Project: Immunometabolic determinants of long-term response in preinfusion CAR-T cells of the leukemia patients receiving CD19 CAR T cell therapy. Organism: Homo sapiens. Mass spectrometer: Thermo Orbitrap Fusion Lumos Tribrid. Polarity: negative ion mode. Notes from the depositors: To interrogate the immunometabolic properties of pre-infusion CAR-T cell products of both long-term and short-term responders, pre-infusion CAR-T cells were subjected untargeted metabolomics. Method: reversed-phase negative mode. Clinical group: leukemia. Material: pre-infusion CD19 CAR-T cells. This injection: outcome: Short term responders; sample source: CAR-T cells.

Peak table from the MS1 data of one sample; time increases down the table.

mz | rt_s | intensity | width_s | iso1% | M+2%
595.023 | 645 | 7.8e4 | 45 | - | -
657.020 | 645 | 7.2e4 | 15 | - | -
697.048 | 645 | 6.7e4 | 6 | - | -
454.978 | 645 | 6.1e4 | 51 | - | -
647.052 | 645 | 6.1e4 | 17 | - | -
542.991 | 645 | 5.5e4 | 3 | - | -
665.007 | 645 | 5.2e4 | 5 | - | -
380.980 | 645 | 5.2e4 | 8 | - | -
579.009 | 645 | 5.0e4 | 9 | - | -
200.860 | 651 | 7.8e4 | 38 | - | -
196.986 | 652 | 5.2e4 | 11 | - | -
202.473 | 654 | 3.2e5 | 4 | - | -
629.025 | 654 | 1.2e5 | 15 | - | -
665.042 | 654 | 9.4e4 | 3 | - | -
599.015 | 654 | 6.9e4 | 21 | - | -
649.033 | 654 | 5.8e4 | 6 | - | -
697.048 | 654 | 5.6e4 | 22 | - | -
647.052 | 654 | 5.5e4 | 5 | - | -
202.055 | 654 | 3.7e5 | 3 | - | -
136.892 | 654 | 3.0e5 | 5 | - | -
808.313 | 654 | 1.7e5 | 21 | - | -
619.021 | 654 | 1.4e5 | 11 | - | -
826.563 | 654 | 1.4e5 | 5 | 48 | -
135.895 | 654 | 1.3e5 | 4 | - | -
693.037 | 654 | 9.8e4 | 7 | - | -
635.016 | 654 | 8.3e4 | 7 | - | -
577.033 | 654 | 8.1e4 | 5 | - | -
617.026 | 654 | 7.7e4 | 42 | - | -
627.030 | 654 | 7.4e4 | 6 | - | -
199.023 | 654 | 7.1e4 | 7 | - | -
205.206 | 654 | 6.7e4 | 7 | - | -
595.002 | 654 | 6.6e4 | 19 | - | -
573.020 | 654 | 6.3e4 | 29 | - | -
591.010 | 654 | 6.1e4 | 17 | - | -
671.037 | 654 | 5.6e4 | 9 | - | -
729.020 | 654 | 5.5e4 | 7 | - | -
585.000 | 654 | 5.4e4 | 6 | - | -
679.022 | 655 | 1.0e5 | 7 | - | -
118.924 | 655 | 9.5e4 | 3 | - | -
607.023 | 655 | 7.1e4 | 48 | - | -
715.041 | 655 | 7.0e4 | 6 | - | -
565.050 | 655 | 5.2e4 | 10 | - | -
647.016 | 655 | 1.2e5 | 17 | - | -
667.024 | 655 | 6.4e4 | 21 | - | -
201.352 | 656 | 2.9e5 | 2 | - | -
202.033 | 656 | 2.6e5 | 5 | - | -
202.809 | 656 | 2.6e5 | 2 | - | -
202.112 | 656 | 2.0e5 | 3 | - | -
202.049 | 656 | 2.0e5 | 4 | - | -
583.003 | 656 | 1.6e5 | 16 | - | -
808.285 | 656 | 1.5e5 | 14 | - | -
669.017 | 656 | 9.7e4 | 5 | - | -
494.991 | 656 | 9.2e4 | 5 | - | -
625.013 | 656 | 8.8e4 | 24 | - | -
711.028 | 656 | 8.7e4 | 9 | - | -
641.026 | 656 | 8.5e4 | 8 | - | -
645.021 | 656 | 7.9e4 | 34 | - | -
765.035 | 656 | 7.8e4 | 3 | - | -
757.050 | 656 | 6.1e4 | 9 | - | -
464.982 | 656 | 5.7e4 | 5 | - | -
369.036 | 656 | 5.6e4 | 9 | - | -
307.019 | 656 | 5.5e4 | 10 | - | -
591.029 | 656 | 5.5e4 | 13 | - | -
359.015 | 656 | 5.3e4 | 11 | - | -
462.985 | 656 | 5.3e4 | 57 | - | -
513.037 | 656 | 5.3e4 | 10 | - | -
431.033 | 656 | 5.0e4 | 23 | - | -
356.981 | 656 | 5.0e4 | 15 | - | -
178.293 | 660 | 1.4e5 | 5 | - | -
201.999 | 660 | 1.2e5 | 4 | - | -
202.992 | 660 | 5.6e4 | 24 | - | -
555.009 | 661 | 1.9e5 | 48 | - | -
543.029 | 661 | 6.2e4 | 19 | - | -
579.009 | 661 | 6.1e4 | 6 | - | -
599.015 | 661 | 5.6e4 | 12 | - | -
775.040 | 661 | 5.3e4 | 10 | - | -
201.683 | 661 | 2.5e5 | 6 | - | -
202.038 | 661 | 1.2e5 | 4 | - | -
657.020 | 661 | 5.5e4 | 11 | - | -
599.037 | 661 | 5.4e4 | 9 | - | -
725.044 | 661 | 5.4e4 | 35 | - | -
201.352 | 662 | 1.2e5 | 6 | - | -
651.028 | 662 | 1.2e5 | 36 | - | -
216.854 | 662 | 6.8e4 | 26 | - | -
675.048 | 662 | 6.5e4 | 7 | - | -
639.031 | 662 | 5.5e4 | 3 | - | -
202.473 | 663 | 2.3e5 | 5 | - | -
202.102 | 663 | 2.7e5 | 3 | - | -
202.106 | 663 | 2.3e5 | 6 | - | -
202.115 | 663 | 2.2e5 | 6 | - | -
202.129 | 663 | 5.6e4 | 4 | - | -
627.009 | 663 | 5.2e4 | 22 | - | -
392.981 | 665 | 7.4e4 | 37 | - | -
202.119 | 667 | 6.9e4 | 8 | - | -
201.682 | 669 | 1.4e5 | 4 | - | -
368.980 | 669 | 5.2e4 | 19 | - | -
201.073 | 671 | 8.6e4 | 6 | - | -
201.686 | 672 | 3.2e5 | 4 | - | -
689.027 | 672 | 5.2e4 | 5 | - | -
454.978 | 672 | 5.1e4 | 7 | - | -
